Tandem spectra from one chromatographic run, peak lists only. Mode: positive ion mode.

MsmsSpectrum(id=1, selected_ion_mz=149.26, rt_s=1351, mass_to_charge=[76.891, 92.913, 104.049, 106.026, 106.847, 108.025, 119.111, 120.894, 122.022, 131.063], I=[53, 85, 46, 60, 94, 598, 65, 1000, 308, 639])

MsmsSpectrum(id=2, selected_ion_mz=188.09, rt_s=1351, mass_to_charge=[83.977, 108.916, 109.951, 110.907, 115.949, 125.902, 127.899, 129.145, 135.997, 142.099, 143.076, 146.144, 152.068, 155.898, 160.023, 161.029, 170.056, 172.950], I=[73, 30, 127, 79, 43, 530, 219, 64, 34, 122, 42, 83, 57, 62, 186, 41, 1000, 49])

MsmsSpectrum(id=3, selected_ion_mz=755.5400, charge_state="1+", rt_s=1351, mass_to_charge=[349.345, 492.171, 498.093, 570.094, 572.496, 591.596, 605.428, 675.117, 681.286, 691.337, 695.547, 696.444, 711.347, 712.450, 715.010, 717.175, 719.065, 738.375], I=[57, 91, 68, 64, 175, 64, 94, 65, 60, 68, 192, 1000, 158, 81, 111, 93, 69, 134])

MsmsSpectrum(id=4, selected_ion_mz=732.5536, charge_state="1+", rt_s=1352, mass_to_charge=[243.056, 399.845, 462.013, 476.305, 496.327, 536.089, 552.148, 578.077, 594.967, 669.284, 671.258, 696.265, 697.326, 698.972, 709.490, 713.790, 714.329, 714.993], I=[174, 158, 197, 369, 1000, 171, 320, 166, 190, 142, 133, 740, 258, 197, 254, 382, 947, 456])

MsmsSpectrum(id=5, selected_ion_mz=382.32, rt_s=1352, mass_to_charge=[175.045, 302.199, 304.027, 304.867, 310.831, 312.318, 320.174, 322.189, 322.984, 336.168, 337.008, 338.101, 339.929, 346.231, 364.227, 365.177], I=[41, 45, 40, 37, 40, 60, 40, 85, 44, 109, 83, 55, 31, 79, 1000, 179])

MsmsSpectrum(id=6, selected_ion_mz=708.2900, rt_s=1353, mass_to_charge=[379.208, 412.997, 416.402, 425.128, 442.128, 577.198, 594.028, 602.416, 604.594, 618.212, 619.425, 629.676, 671.922, 676.949, 678.327, 690.269, 690.949, 699.370], I=[168, 128, 297, 143, 126, 174, 228, 211, 451, 331, 342, 234, 162, 141, 387, 1000, 751, 120])

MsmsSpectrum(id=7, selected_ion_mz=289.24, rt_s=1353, mass_to_charge=[159.103, 177.130, 189.083, 191.228, 202.090, 203.145, 205.260, 217.157, 227.106, 229.287, 231.209, 243.138, 245.202, 246.043, 253.223, 261.131, 271.059, 272.155], I=[59, 63, 86, 43, 46, 63, 98, 52, 66, 97, 88, 225, 88, 51, 78, 102, 1000, 214])

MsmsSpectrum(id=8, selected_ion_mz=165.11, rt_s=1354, mass_to_charge=[83.073, 109.040, 121.115, 121.964, 123.016, 124.001, 128.952, 130.862, 135.961, 137.050, 147.017, 148.028], I=[80, 66, 34, 37, 221, 363, 54, 33, 40, 229, 278, 1000])

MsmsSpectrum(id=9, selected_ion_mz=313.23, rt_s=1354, mass_to_charge=[185.153, 215.004, 225.008, 239.024, 251.047, 252.987, 257.157, 266.975, 268.233, 271.059, 276.701, 277.221, 281.080, 282.973, 285.227, 295.056, 296.104, 313.226], I=[55, 63, 45, 99, 59, 94, 69, 116, 86, 141, 77, 180, 56, 93, 107, 1000, 162, 784])

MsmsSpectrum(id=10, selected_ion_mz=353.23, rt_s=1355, mass_to_charge=[137.088, 153.058, 187.102, 193.190, 251.160, 261.115, 270.999, 279.179, 293.186, 295.083, 297.088, 307.058, 308.038, 309.200, 317.220, 325.274, 335.111, 336.096], I=[225, 92, 58, 278, 53, 119, 50, 396, 115, 83, 226, 124, 79, 94, 181, 62, 1000, 129])

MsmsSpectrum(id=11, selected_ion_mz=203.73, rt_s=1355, mass_to_charge=[125.916, 133.141, 138.061, 144.081, 147.127, 148.092, 157.984, 160.150, 160.980, 162.199, 163.031, 167.976, 175.079, 176.145, 184.969, 185.992, 186.979, 187.978], I=[838, 53, 114, 112, 85, 48, 53, 80, 134, 87, 76, 340, 95, 110, 189, 1000, 49, 64])

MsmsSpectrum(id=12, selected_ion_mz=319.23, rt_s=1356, mass_to_charge=[219.200, 229.157, 231.024, 245.283, 257.264, 259.005, 261.127, 271.161, 273.104, 275.081, 276.155, 277.073, 283.148, 291.177, 301.108, 302.147], I=[38, 37, 43, 43, 55, 66, 42, 30, 234, 64, 52, 49, 138, 46, 1000, 98])

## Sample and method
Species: Ircinia campana
Acquired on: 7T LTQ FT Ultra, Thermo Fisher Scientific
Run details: treatment: inhalant reef water; setting: near-shore hard bottom reef; method: reverse phase LC, positive ESI, FT-ICR; material: seawater dissolved organic matter extract
Data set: MetaboLights MTBLS281 - GNPS Sponge exhalent seawater contains a unique chemical profile of dissolved organic matter
Repository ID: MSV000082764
